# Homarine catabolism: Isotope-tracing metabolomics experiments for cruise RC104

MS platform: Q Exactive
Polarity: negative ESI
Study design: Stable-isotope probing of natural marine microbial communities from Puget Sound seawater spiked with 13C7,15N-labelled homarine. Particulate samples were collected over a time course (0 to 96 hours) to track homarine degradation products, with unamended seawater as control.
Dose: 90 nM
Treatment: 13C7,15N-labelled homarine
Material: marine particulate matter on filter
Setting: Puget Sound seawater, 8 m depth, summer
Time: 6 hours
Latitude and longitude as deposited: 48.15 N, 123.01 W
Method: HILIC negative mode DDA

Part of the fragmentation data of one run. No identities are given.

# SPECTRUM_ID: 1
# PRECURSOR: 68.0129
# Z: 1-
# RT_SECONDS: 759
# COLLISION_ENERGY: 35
M/Z|RA
68.0130|9999
50.0024|4340
65.9974|331
57.4889|116
54.0955|102
END

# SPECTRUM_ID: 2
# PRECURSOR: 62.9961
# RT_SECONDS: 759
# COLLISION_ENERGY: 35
M/Z|RA
62.9962|9999
60.9919|59
END

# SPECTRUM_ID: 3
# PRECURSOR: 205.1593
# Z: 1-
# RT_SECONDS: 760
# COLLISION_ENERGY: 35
M/Z|RA
205.1594|9999
145.0497|100
148.9612|92
74.9926|80
164.9389|75
56.9946|58
END

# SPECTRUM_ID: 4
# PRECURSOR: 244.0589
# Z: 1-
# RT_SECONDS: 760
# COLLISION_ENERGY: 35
M/Z|RA
226.0054|9999
78.9580|3147
96.9686|2844
60.9919|1974
74.9926|1926
198.0106|1455
168.0147|1086
222.1524|1022
95.9606|934
186.0251|899
END

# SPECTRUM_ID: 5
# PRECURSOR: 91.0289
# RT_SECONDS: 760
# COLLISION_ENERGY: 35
M/Z|RA
74.9896|9999
91.0290|9479
50.0024|2069
59.9661|908
85.9431|860
END

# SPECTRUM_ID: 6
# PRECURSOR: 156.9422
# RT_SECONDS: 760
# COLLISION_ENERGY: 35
M/Z|RA
90.9702|9999
93.0527|1279
74.9926|615
156.9425|563
130.0401|559
92.0493|219
65.0133|207
END

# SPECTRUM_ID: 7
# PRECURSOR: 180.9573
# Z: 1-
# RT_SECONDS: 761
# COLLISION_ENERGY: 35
M/Z|RA
74.9926|9999
140.9647|4851
93.0334|1710
158.9754|1462
122.9843|963
137.0233|720
78.9578|510
180.9574|235
END

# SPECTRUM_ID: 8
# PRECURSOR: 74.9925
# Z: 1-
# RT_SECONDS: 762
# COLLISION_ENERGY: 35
M/Z|RA
74.9926|9999
59.9661|99
END

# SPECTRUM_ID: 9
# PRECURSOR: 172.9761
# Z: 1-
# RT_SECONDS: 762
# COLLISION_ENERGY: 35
M/Z|RA
132.9834|9999
172.9762|8930
154.9466|7548
90.9702|7084
74.9926|4394
154.9583|1931
132.0558|1202
146.0353|569
131.0816|535
91.0290|475
END

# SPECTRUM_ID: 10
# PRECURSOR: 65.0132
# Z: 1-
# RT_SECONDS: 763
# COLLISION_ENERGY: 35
M/Z|RA
65.0133|9999
64.0055|228
64.9691|115
END

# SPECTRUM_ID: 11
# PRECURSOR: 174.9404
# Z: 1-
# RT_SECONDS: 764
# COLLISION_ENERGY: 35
M/Z|RA
148.9611|9999
74.9926|2678
134.9808|2075
174.9405|1095
90.9702|806
76.9902|665
132.0850|454
134.0351|372
148.0510|346
156.9438|289
END

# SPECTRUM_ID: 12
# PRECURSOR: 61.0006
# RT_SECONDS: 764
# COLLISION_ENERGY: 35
M/Z|RA
60.9919|9999
END

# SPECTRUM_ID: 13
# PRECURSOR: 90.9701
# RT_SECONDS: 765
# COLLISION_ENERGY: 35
M/Z|RA
90.9702|9999
74.9897|756
50.0024|173
78.9930|76
69.0460|74
70.0193|70
END

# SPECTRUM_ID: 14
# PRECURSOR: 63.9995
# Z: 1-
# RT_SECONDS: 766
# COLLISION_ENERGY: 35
M/Z|RA
63.9914|9999
63.9995|2071
63.9613|329
END

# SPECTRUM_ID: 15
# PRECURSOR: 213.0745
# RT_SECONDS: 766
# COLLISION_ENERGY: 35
M/Z|RA
213.0782|9999
64.9691|2274
149.1157|1225
63.9613|979
147.1000|753
142.0043|471
141.0007|362
93.0528|343
92.0494|306
136.0429|299
END

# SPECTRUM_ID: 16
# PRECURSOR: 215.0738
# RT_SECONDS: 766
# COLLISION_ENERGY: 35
M/Z|RA
215.0738|9999
148.9611|4709
66.9649|2181
149.1157|1444
174.9406|1235
65.9571|1127
147.1000|938
192.9513|767
144.0082|536
143.9999|533
END

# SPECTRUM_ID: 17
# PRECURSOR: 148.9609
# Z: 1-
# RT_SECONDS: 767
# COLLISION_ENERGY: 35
M/Z|RA
148.9610|9999
74.9926|5600
106.0397|145
75.9935|133
END

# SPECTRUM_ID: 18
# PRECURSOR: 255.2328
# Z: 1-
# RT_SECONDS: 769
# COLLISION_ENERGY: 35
M/Z|RA
255.2330|9999
148.9610|251
214.9331|203
241.9119|186
74.9926|160
219.7473|144
172.9763|135
188.9541|109
228.9331|88
192.9518|88
END

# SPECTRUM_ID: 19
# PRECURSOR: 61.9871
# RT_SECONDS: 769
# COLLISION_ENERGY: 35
M/Z|RA
61.9872|9999
61.9952|2116
END

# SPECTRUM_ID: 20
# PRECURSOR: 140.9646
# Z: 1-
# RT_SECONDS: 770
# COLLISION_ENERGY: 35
M/Z|RA
74.9926|9999
63.9612|638
END

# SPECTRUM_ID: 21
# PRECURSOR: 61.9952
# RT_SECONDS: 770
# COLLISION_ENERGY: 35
M/Z|RA
61.9872|9999
61.9952|2036
END

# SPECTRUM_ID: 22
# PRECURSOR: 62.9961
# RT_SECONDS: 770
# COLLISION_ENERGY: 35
M/Z|RA
62.9962|9999
END

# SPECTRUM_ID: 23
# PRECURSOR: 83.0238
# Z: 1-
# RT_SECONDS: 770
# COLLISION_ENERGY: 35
M/Z|RA
83.0239|9999
65.0134|140
56.0003|83
50.0742|70
END

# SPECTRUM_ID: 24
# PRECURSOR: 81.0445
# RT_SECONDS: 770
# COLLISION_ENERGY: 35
M/Z|RA
81.0446|9999
78.9579|4174
65.0133|1682
64.0181|471
62.9629|178
END

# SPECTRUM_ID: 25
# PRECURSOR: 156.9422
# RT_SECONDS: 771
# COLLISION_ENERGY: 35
M/Z|RA
90.9702|9999
93.0528|956
74.9926|651
156.9425|589
130.0401|285
END

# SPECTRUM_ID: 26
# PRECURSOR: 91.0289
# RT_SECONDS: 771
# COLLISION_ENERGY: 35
M/Z|RA
74.9896|9999
91.0290|7551
50.0024|1692
59.9661|896
68.9087|710
END

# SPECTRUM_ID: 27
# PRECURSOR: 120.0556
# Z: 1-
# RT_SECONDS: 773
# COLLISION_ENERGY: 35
M/Z|RA
120.0556|9999
61.9872|905
79.0289|455
65.0133|450
94.9918|400
76.0383|241
103.0745|173
END

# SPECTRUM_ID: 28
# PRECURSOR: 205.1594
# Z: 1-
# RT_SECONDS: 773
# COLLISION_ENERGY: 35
M/Z|RA
205.1593|9999
148.9609|147
74.9926|81
56.9946|75
164.9393|64
138.9132|58
END

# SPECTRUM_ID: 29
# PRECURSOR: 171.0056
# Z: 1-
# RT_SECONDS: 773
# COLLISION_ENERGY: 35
M/Z|RA
78.9579|9999
171.0058|1406
96.9685|696
65.0133|448
144.0558|434
105.0447|372
89.0133|251
130.0403|219
148.9611|215
127.0756|213
END

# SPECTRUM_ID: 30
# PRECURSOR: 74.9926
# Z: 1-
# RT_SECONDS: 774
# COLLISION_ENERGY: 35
M/Z|RA
74.9926|9999
59.9661|91
END
